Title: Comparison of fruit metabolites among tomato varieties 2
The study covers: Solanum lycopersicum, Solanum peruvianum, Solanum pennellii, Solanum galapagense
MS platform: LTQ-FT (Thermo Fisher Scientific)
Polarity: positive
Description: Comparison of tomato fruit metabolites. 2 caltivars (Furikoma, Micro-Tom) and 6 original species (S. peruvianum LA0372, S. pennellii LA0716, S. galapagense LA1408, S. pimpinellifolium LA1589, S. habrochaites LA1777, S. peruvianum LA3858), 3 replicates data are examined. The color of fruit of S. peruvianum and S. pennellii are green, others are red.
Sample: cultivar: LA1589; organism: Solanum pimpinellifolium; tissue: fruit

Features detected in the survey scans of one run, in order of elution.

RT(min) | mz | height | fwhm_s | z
19.15 | 1432.678 | 2.2e5 | 8 | 1
19.18 | 411.114 | 1.5e5 | 10 | -
19.21 | 597.183 | 3.4e5 | 7 | -
19.30 | 812.448 | 6.7e5 | 8 | 1
19.30 | 634.802 | 6.2e5 | 8 | 2
19.30 | 504.188 | 4.6e5 | 15 | 1
19.30 | 1268.607 | 4.1e5 | 10 | 1
19.30 | 394.097 | 3.0e5 | 8 | -
19.33 | 1288.638 | 2.3e5 | 6 | -
19.33 | 653.329 | 1.5e5 | 8 | -
19.37 | 644.815 | 1.2e6 | 6 | 2
19.37 | 832.476 | 8.6e5 | 8 | 1
19.37 | 650.817 | 1.9e5 | 10 | -
19.37 | 853.417 | 1.5e5 | 8 | 3
19.37 | 670.421 | 1.2e5 | 8 | -
19.47 | 235.181 | 3.3e5 | 11 | 1
19.47 | 644.325 | 1.3e5 | 15 | -
19.50 | 635.811 | 2.5e6 | 13 | 2
19.50 | 652.411 | 2.7e5 | 11 | 1
19.53 | 1270.622 | 1.1e7 | 7 | 1
19.53 | 1271.125 | 7.0e6 | 7 | 2
19.53 | 814.465 | 2.4e6 | 13 | 1
19.53 | 1270.561 | 2.0e6 | 7 | 1
19.53 | 1270.965 | 8.9e5 | 7 | 1
19.53 | 847.417 | 8.4e5 | 11 | 3
19.53 | 1270.881 | 4.7e5 | 7 | 2
19.53 | 832.362 | 3.9e5 | 9 | 2
19.53 | 1272.073 | 2.7e5 | 5 | -
19.53 | 554.784 | 2.4e5 | 15 | 2
19.53 | 394.097 | 1.6e5 | 9 | -
19.53 | 142.098 | 1.5e5 | 5 | -
19.53 | 619.212 | 1.2e5 | 13 | -
19.53 | 976.524 | 1.1e5 | 9 | -
19.53 | 359.748 | 9.8e4 | 7 | -
19.53 | 295.103 | 9.8e4 | 11 | -
19.56 | 142.098 | 1.7e5 | 21 | -
19.68 | 411.115 | 2.8e5 | 8 | -
19.68 | 533.188 | 1.0e5 | 8 | -
19.68 | 580.162 | 9.7e4 | 8 | -
19.71 | 521.130 | 1.2e6 | 9 | 1
19.71 | 378.036 | 3.6e5 | 147 | -
19.71 | 521.121 | 1.5e5 | 9 | -
19.71 | 700.212 | 1.1e5 | 9 | -
19.75 | 683.185 | 9.6e5 | 9 | 1
19.78 | 373.115 | 1.0e5 | 8 | -
19.81 | 727.210 | 3.5e6 | 8 | 1
19.81 | 534.786 | 4.3e5 | 8 | 2
19.81 | 612.414 | 2.8e5 | 8 | 1
19.81 | 543.299 | 1.6e5 | 8 | 2
19.81 | 1068.569 | 1.6e5 | 8 | -
19.84 | 533.261 | 1.4e5 | 10 | 1
19.84 | 551.143 | 1.4e5 | 10 | 1
19.84 | 699.181 | 1.3e5 | 11 | 1
19.90 | 235.181 | 3.5e5 | 70 | -
19.90 | 525.779 | 9.6e4 | 7 | -
19.93 | 523.139 | 3.3e5 | 9 | 1
19.93 | 1003.407 | 2.1e5 | 9 | 1
19.96 | 599.197 | 2.4e6 | 9 | 1
19.96 | 599.186 | 3.0e5 | 9 | 1
20.05 | 473.203 | 4.2e5 | 7 | 1
20.10 | 611.161 | 6.4e6 | 8 | 1
20.10 | 611.150 | 1.0e6 | 8 | 1
20.10 | 1221.332 | 2.1e5 | 7 | 1
20.13 | 1050.559 | 2.4e5 | 6 | 1
20.13 | 525.780 | 2.1e5 | 8 | 2
20.13 | 594.404 | 1.2e5 | 8 | 1
20.16 | 1207.342 | 8.7e4 | 6 | 1
20.18 | 597.182 | 1.5e6 | 6 | 1
20.18 | 597.171 | 2.0e5 | 10 | 1
20.21 | 202.090 | 3.5e5 | 10 | -
20.21 | 435.130 | 1.7e5 | 11 | 1
20.27 | 533.187 | 1.4e5 | 9 | -
20.51 | 376.039 | 3.5e5 | 7 | -
20.51 | 380.033 | 9.7e4 | 61 | -
20.54 | 235.181 | 3.1e5 | 7 | 1
20.54 | 435.129 | 1.5e5 | 9 | 1
20.57 | 785.179 | 1.2e5 | 9 | -
20.60 | 378.035 | 3.5e5 | 31 | 1
20.66 | 554.781 | 6.7e5 | 7 | 2
20.66 | 652.407 | 5.1e5 | 7 | 1
20.66 | 1108.559 | 5.0e5 | 7 | 1
20.66 | 563.295 | 1.2e5 | 5 | 2
20.66 | 555.784 | 9.3e4 | 5 | -
20.66 | 457.157 | 8.8e4 | 9 | -
20.69 | 841.354 | 2.2e5 | 9 | 1
20.72 | 769.184 | 3.1e5 | 9 | 1
20.72 | 462.177 | 1.1e5 | 9 | -
20.75 | 451.124 | 7.6e5 | 7 | 1
20.84 | 435.129 | 2.7e5 | 9 | 1
20.84 | 446.181 | 1.9e5 | 7 | 1
20.87 | 581.151 | 1.4e5 | 7 | -
20.91 | 380.033 | 1.0e5 | 28 | -
20.93 | 476.192 | 1.4e5 | 8 | 1
20.96 | 843.360 | 1.2e5 | 13 | -
21.01 | 762.210 | 1.2e5 | 6 | -
21.04 | 841.352 | 1.1e6 | 13 | 1
21.04 | 909.368 | 1.2e5 | 6 | 2
21.04 | 909.618 | 1.1e5 | 5 | -
21.04 | 702.189 | 1.0e5 | 5 | 1
21.09 | 595.166 | 3.6e6 | 8 | 1
